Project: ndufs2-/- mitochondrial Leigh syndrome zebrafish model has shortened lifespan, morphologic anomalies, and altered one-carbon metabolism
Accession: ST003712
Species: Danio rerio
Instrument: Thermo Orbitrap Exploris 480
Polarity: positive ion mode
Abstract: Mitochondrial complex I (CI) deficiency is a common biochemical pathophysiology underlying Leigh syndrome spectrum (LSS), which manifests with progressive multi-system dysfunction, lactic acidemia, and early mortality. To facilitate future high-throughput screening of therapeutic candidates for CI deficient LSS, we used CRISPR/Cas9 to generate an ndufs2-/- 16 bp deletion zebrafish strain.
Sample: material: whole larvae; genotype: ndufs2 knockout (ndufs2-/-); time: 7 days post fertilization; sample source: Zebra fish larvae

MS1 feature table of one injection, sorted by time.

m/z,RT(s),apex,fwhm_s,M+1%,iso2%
538.388,77,2.5e5,11,-,-
750.544,79,1.7e6,50,60,-
558.349,79,8.5e5,22,-,-
752.560,79,6.5e5,36,46,-
690.563,79,5.7e5,26,-,-
473.346,79,4.7e5,32,-,-
253.165,79,4.5e5,10,-,-
111.092,79,4.1e5,34,-,-
767.532,79,2.8e5,17,-,-
203.139,80,1.9e6,14,-,-
688.528,80,4.5e5,40,-,-
588.360,80,4.4e5,22,-,-
349.184,80,3.7e5,10,-,-
383.332,80,3.2e5,26,-,-
174.128,80,2.7e5,24,-,-
429.377,82,1.7e6,33,-,-
675.544,82,1.4e6,26,-,-
365.158,82,9.5e5,11,-,-
514.323,82,7.7e5,20,-,-
321.131,82,7.4e5,13,-,-
750.535,82,6.8e5,43,-,-
230.248,82,6.1e5,30,-,-
331.260,82,3.9e5,17,-,-
740.524,83,1.4e6,47,-,-
651.535,83,1.4e6,53,-,-
84.510,83,1.3e6,7,-,-
760.610,83,1.0e6,22,-,-
716.523,83,8.0e5,45,-,-
523.359,83,6.7e5,29,-,-
398.327,83,6.4e5,32,-,-
544.333,83,5.2e5,20,-,-
415.354,83,5.1e5,30,-,-
196.097,83,4.9e5,10,-,-
725.532,83,4.3e5,36,-,-
272.259,83,3.8e5,26,-,-
786.506,83,3.4e5,22,-,-
506.318,83,3.1e5,17,-,-
864.576,83,2.7e5,14,-,-
814.597,83,2.3e5,23,-,-
439.354,83,2.0e5,10,-,-
233.150,84,1.4e6,14,-,-
261.131,84,1.0e6,9,-,-
277.105,84,9.5e5,10,-,-
470.297,84,7.6e5,17,-,-
742.539,84,7.5e5,50,-,-
88.062,84,6.1e5,50,-,-
305.158,84,5.9e5,13,-,-
220.118,84,5.0e5,10,-,-
542.325,84,4.3e5,27,-,-
462.292,84,4.1e5,17,-,-
418.265,84,3.7e5,16,-,-
770.560,84,3.5e5,17,-,-
553.406,84,3.0e5,22,-,-
802.480,86,2.8e5,11,-,-
632.386,86,2.5e5,22,-,-
510.392,86,2.4e5,23,-,-
274.177,87,4.9e5,24,-,-
426.271,87,4.9e5,14,-,-
217.105,89,1.3e6,9,-,-
212.150,89,7.9e5,9,-,-
233.079,89,7.8e5,9,-,-
157.170,89,5.3e5,92,-,-
177.112,89,3.6e5,7,-,-
371.327,89,3.5e5,26,-,-
752.523,89,3.0e5,11,-,-
86.060,89,2.6e5,9,-,-
198.053,90,1.1e6,9,-,-
760.609,90,7.3e5,20,-,-
520.340,90,6.8e5,26,-,-
500.307,90,6.8e5,16,-,-
239.080,90,5.6e5,6,-,-
88.076,90,5.4e5,42,-,-
456.281,90,4.8e5,16,-,-
494.325,90,4.1e5,24,-,-
374.239,90,4.1e5,11,-,-
702.544,90,3.8e5,30,-,-
215.128,90,3.7e5,16,-,-
483.365,90,3.6e5,19,-,-
486.292,90,3.3e5,11,-,-
382.244,90,3.2e5,10,-,-
809.516,90,3.2e5,20,-,-
719.570,90,3.1e5,30,-,-
230.140,90,3.1e5,21,-,-
527.297,90,2.6e5,19,-,-
156.139,92,8.0e5,14,-,-
414.358,92,4.4e5,30,-,-
176.128,92,4.0e5,6,-,-
442.265,92,4.0e5,11,-,-
786.566,92,3.8e5,32,-,-
214.142,92,3.6e5,17,-,-
260.165,92,3.6e5,14,-,-
530.318,92,3.3e5,17,-,-
172.153,92,3.2e5,93,-,-
193.157,92,3.1e5,10,-,-
763.548,92,2.8e5,16,-,-
386.327,92,2.7e5,19,-,-
585.361,92,2.5e5,10,-,-
385.274,92,2.3e5,20,-,-
806.605,92,2.3e5,34,-,-
128.071,92,2.0e5,7,-,-
512.372,93,3.4e5,13,-,-
368.280,93,2.8e5,13,-,-
510.356,94,1.3e6,24,31,-
84.510,94,1.1e6,33,-,-
760.613,94,9.1e5,9,-,-
416.338,94,9.1e5,13,-,-
466.330,94,8.8e5,24,-,-
372.311,94,6.8e5,24,-,-
444.369,94,6.4e5,24,35,-
331.206,94,6.3e5,9,-,-
274.275,94,5.7e5,37,-,-
356.280,94,5.6e5,19,-,-
414.322,94,5.3e5,11,-,-
553.335,94,4.6e5,11,-,-
358.296,94,4.3e5,20,-,-
185.165,94,4.3e5,49,-,-
370.296,94,4.3e5,20,-,-
761.568,94,4.2e5,27,-,-
236.150,94,4.2e5,14,-,-
562.344,94,4.2e5,9,-,-
310.275,94,4.2e5,11,-,-
624.507,94,4.1e5,50,-,-
342.265,94,3.7e5,11,-,-
412.255,94,3.5e5,10,-,-
436.306,94,3.3e5,14,-,-
392.280,94,3.3e5,17,-,-
656.399,94,3.2e5,9,-,-
344.255,94,3.1e5,6,-,-
332.332,94,2.7e5,27,-,-
303.181,94,2.7e5,7,-,-
442.353,94,2.6e5,9,-,-
650.396,94,2.6e5,10,-,-
453.344,94,2.6e5,10,-,-
480.346,94,2.5e5,20,-,-
340.260,94,2.5e5,10,-,-
606.370,94,2.5e5,10,-,-
737.581,94,2.3e5,22,-,-
807.549,94,1.9e5,19,-,-
304.187,94,1.8e5,6,-,-
240.233,96,1.0e6,13,-,-
341.306,96,1.0e6,17,22,-
526.294,96,9.6e5,20,-,-
468.309,96,8.4e5,16,-,-
480.309,96,8.1e5,14,28,-
219.134,96,7.6e5,11,-,-
143.082,96,6.3e5,6,-,-
344.280,96,5.2e5,19,-,-
464.314,96,4.5e5,17,-,-
412.307,96,3.6e5,9,-,-
478.294,96,3.1e5,10,-,-
338.218,96,3.1e5,6,-,-
798.602,96,2.8e5,11,-,-
472.276,96,2.7e5,7,-,-
1153.723,96,2.3e5,7,-,-
704.560,96,2.2e5,6,-,-
388.306,97,1.1e6,9,-,-
227.176,97,6.2e5,7,-,-
260.161,97,5.2e5,10,-,-
302.306,97,4.1e5,10,-,-
328.249,97,4.0e5,10,-,-
474.292,97,3.4e5,7,-,-
368.229,97,3.3e5,6,-,-
518.320,97,3.1e5,19,-,-
398.239,97,3.1e5,6,-,-
622.365,97,2.7e5,6,-,-
366.265,97,2.5e5,14,-,-
360.275,99,1.8e6,7,-,-
89.071,99,1.8e6,6,-,-
162.113,99,1.6e6,4,-,-
356.244,99,1.5e6,6,-,-
244.191,99,1.4e6,6,-,-
190.144,99,1.4e6,6,-,-
382.260,99,1.3e6,6,-,-
358.260,99,1.3e6,7,-,-
316.249,99,1.1e6,9,-,-
302.208,99,1.1e6,4,-,-
316.224,99,1.0e6,4,-,-
386.291,99,1.0e6,9,-,-
384.275,99,1.0e6,7,-,-
534.313,99,7.4e5,4,-,-
374.291,99,7.3e5,7,-,-
384.224,99,6.7e5,6,-,-
313.274,99,6.7e5,14,-,-
410.291,99,6.7e5,10,-,-
266.197,99,5.9e5,6,-,-
578.339,99,5.2e5,7,-,-
284.332,99,5.0e5,27,-,-
440.314,99,5.0e5,11,-,-
302.233,99,4.7e5,6,-,-
504.304,99,3.4e5,10,-,-
592.355,99,2.5e5,7,-,-
288.217,100,1.9e6,6,-,-
123.055,100,1.1e6,40,-,-
446.260,100,9.3e5,4,-,-
300.218,100,9.2e5,6,-,-
298.097,100,4.7e5,6,-,-
497.294,100,4.2e5,13,-,-
435.348,100,3.9e5,19,-,-
381.316,100,2.9e5,11,-,-
475.340,100,2.8e5,16,-,-
